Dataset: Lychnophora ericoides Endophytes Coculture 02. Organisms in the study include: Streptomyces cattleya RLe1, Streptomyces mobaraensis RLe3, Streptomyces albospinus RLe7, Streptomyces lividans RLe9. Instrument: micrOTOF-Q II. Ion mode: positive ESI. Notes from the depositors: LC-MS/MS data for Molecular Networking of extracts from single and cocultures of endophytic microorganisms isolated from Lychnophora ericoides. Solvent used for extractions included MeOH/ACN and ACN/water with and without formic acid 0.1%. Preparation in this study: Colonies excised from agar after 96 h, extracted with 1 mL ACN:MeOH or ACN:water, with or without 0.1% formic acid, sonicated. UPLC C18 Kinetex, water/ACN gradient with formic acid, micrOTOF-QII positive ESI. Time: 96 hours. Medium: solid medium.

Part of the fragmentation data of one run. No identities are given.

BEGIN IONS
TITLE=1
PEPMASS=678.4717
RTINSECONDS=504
676.4463 42
676.1954 30
675.9402 100
675.6830 46
675.4497 78
663.4470 18
663.2050 18
END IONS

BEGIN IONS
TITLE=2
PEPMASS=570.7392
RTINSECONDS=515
571.0504 100
570.7155 89
570.3916 10
570.0444 11
END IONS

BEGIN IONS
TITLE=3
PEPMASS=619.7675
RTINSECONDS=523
617.4254 14
554.3904 16
553.3839 100
540.0033 24
477.9849 9
393.9680 14
351.9539 9
331.9532 10
314.1879 10
313.1789 62
END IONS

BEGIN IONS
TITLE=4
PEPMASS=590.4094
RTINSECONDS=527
588.4205 36
588.1321 38
587.8820 72
587.6361 51
587.4020 100
END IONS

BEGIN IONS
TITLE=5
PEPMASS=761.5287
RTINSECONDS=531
759.8552 100
759.5176 84
759.2585 61
759.0052 51
758.7534 88
758.5107 74
758.2611 57
758.0065 19
747.5137 26
END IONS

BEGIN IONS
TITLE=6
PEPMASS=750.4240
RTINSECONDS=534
712.3835 11
711.3803 53
710.3840 42
709.3803 100
695.3498 4
694.3550 4
693.3481 8
END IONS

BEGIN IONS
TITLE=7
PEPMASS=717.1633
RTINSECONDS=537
715.4670 100
715.2180 49
714.9741 57
714.7162 76
714.4734 64
699.9568 42
699.7186 21
699.4678 24
682.6896 31
579.4609 33
END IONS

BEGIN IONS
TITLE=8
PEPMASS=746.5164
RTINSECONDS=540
744.8486 13
743.7534 6
743.5038 8
743.2557 5
726.2357 6
711.3822 9
710.3850 19
709.3790 100
693.3508 5
687.8027 5
END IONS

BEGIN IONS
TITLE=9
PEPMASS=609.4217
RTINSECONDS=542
609.7440 100
609.4109 94
609.0598 3
608.7209 2
608.4182 3
END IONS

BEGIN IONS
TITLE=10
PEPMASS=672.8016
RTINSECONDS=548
671.2010 100
670.9392 81
670.6935 82
670.4393 96
669.4171 60
656.9290 53
656.6907 65
656.1906 65
638.4170 73
END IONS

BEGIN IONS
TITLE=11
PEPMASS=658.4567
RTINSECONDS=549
658.4474 100
656.9302 5
656.6798 7
656.4423 15
656.1945 9
655.9382 15
655.6870 6
638.6664 9
638.4230 6
593.4736 5
END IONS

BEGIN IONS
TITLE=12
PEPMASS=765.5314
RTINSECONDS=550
763.7637 30
763.5190 100
763.2435 73
763.0042 66
762.5034 49
762.2770 51
747.7416 41
747.4888 31
747.2616 47
745.5068 53
END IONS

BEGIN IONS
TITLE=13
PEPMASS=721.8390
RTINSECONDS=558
719.9676 38
719.7243 68
719.4705 100
719.2197 93
718.9716 56
706.7271 19
704.7246 19
703.7152 26
703.4648 20
685.4429 34
END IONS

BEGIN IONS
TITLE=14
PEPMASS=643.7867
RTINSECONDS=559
642.1717 73
641.9153 100
641.0209 35
628.4164 31
627.9141 47
627.6669 59
627.4125 91
END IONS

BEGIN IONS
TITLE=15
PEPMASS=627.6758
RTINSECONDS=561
625.6265 63
624.6274 97
561.4393 62
341.3565 52
340.3568 83
311.2951 100
END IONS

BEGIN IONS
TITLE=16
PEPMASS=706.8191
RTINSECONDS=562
706.8122 100
704.7278 7
704.2203 17
703.9791 15
703.7236 15
703.4789 15
703.2285 12
688.9771 6
686.2040 17
495.2649 7
END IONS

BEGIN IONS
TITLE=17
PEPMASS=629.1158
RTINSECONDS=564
627.4155 100
625.6149 15
END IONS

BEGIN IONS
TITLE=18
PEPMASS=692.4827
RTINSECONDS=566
690.2241 26
689.9638 34
689.7062 45
689.4788 29
689.2192 25
688.9610 31
675.6906 28
675.4589 47
675.1934 100
674.9471 63
END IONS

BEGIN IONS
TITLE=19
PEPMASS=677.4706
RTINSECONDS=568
675.9355 13
675.6916 29
675.4416 91
675.1908 100
674.9449 69
674.1876 10
664.1724 12
663.9338 17
659.6862 11
607.4894 22
END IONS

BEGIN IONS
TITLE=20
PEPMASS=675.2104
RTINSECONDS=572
673.4553 51
672.7853 40
672.4545 66
672.1251 34
671.6994 20
659.7023 18
655.4445 15
539.3841 16
538.3955 52
537.3905 100
END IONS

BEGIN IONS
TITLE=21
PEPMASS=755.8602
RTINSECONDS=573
754.2512 58
754.0085 47
752.4882 21
740.4905 28
736.7365 33
735.9939 22
712.3868 51
711.3749 100
685.4325 44
537.3900 29
END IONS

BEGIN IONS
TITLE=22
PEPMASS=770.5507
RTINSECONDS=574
769.0126 46
767.5082 50
767.2539 41
766.9980 89
766.7551 100
755.7457 40
751.7419 47
745.5077 84
745.1788 64
226.9522 44
END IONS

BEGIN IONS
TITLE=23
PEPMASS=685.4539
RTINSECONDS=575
682.4525 41
682.2017 44
681.9529 100
681.7141 72
670.6947 37
663.4453 51
663.1187 63
662.7861 43
653.4233 35
END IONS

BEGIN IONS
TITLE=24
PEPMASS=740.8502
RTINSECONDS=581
737.4858 38
725.7222 39
724.4888 42
722.9717 78
722.7195 100
722.4664 42
END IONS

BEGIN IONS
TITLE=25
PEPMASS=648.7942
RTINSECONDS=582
647.2017 44
645.9258 71
645.6647 51
631.6639 66
631.4172 79
631.1678 100
630.9145 94
END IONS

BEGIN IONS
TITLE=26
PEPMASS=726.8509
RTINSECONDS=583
725.2314 6
724.9813 4
724.7316 4
723.4661 5
723.2279 5
722.9636 4
711.7150 6
687.4398 11
686.4332 51
685.4311 100
END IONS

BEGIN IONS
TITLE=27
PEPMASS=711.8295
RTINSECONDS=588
708.4776 65
692.9651 57
692.4617 60
664.4435 68
663.4454 80
607.3870 74
552.3245 94
551.3201 73
495.2628 100
439.2025 67
END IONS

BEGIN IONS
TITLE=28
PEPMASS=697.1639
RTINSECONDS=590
695.4585 61
693.6919 28
684.4507 33
681.9475 36
681.6887 36
679.1921 29
678.9360 75
678.6963 92
678.4416 46
563.4528 100
END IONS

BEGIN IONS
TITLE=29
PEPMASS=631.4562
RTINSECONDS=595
565.4691 8
564.4642 43
563.4636 100
299.2560 4
END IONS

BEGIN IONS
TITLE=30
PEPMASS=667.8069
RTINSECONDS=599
648.4311 100
END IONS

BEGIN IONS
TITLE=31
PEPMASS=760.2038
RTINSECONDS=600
758.4937 58
758.2690 69
758.0050 100
757.7603 65
743.7432 72
743.5019 62
743.2375 76
743.0128 58
740.2510 54
723.2218 60
END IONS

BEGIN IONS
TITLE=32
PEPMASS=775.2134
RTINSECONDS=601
773.6575 100
773.5112 48
773.2557 68
773.0150 44
772.7643 38
772.5175 34
771.5157 24
759.4974 47
759.2428 28
754.9974 32
END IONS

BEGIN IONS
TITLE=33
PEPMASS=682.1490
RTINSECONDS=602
679.4511 29
679.1979 70
678.9543 76
678.6989 100
678.4543 32
667.9492 14
667.6882 34
667.4310 29
645.9290 12
END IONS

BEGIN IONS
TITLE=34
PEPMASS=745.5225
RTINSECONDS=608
745.5129 100
744.0060 15
743.7612 15
743.5073 32
743.2609 25
743.0120 23
726.7327 10
726.4850 18
726.2264 17
709.3895 10
END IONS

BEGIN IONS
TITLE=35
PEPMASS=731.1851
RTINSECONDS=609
729.4813 52
729.2367 100
728.9972 64
718.4683 43
715.4763 57
715.2224 86
714.9752 34
712.2249 33
711.4659 29
686.4432 54
END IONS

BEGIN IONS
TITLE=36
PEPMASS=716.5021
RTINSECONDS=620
714.9699 100
714.4782 58
714.2366 59
713.9754 29
696.9604 25
696.2004 31
682.7031 33
682.1981 25
578.4822 47
577.4775 98
END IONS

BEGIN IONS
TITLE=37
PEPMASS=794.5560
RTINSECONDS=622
791.2857 62
791.0312 68
790.7908 100
END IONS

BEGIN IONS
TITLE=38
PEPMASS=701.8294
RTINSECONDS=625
700.2023 19
699.4570 26
698.4673 21
685.6984 29
685.2023 21
682.9558 35
682.7042 34
682.4500 100
682.2026 56
681.9458 50
END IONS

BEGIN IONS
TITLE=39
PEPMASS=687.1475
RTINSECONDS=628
687.1403 100
685.4464 40
685.2121 22
684.9646 12
684.7227 7
684.4684 5
671.7003 4
671.4490 10
671.1996 11
670.9438 4
END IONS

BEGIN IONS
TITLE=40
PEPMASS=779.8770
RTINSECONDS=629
778.0239 30
777.7703 26
777.5263 50
777.2712 47
777.0236 61
776.7736 100
776.5260 35
762.5126 40
762.0098 32
743.9980 33
END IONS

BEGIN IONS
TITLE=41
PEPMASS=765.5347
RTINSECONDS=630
765.5235 100
763.5135 16
763.2552 15
763.0024 36
762.7537 31
762.5013 20
762.2541 8
762.0194 9
761.7632 10
750.7484 9
END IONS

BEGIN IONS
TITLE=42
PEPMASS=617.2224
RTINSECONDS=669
549.7056 26
549.2030 31
404.0945 30
403.0958 29
394.1706 65
351.1837 28
350.1806 100
293.1260 89
258.1578 71
214.1690 61
END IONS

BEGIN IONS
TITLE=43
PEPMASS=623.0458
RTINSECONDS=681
558.0140 34
540.0025 100
477.9856 41
475.9879 29
455.9839 32
415.9682 24
413.9737 29
393.9669 39
331.9510 25
289.9417 19
END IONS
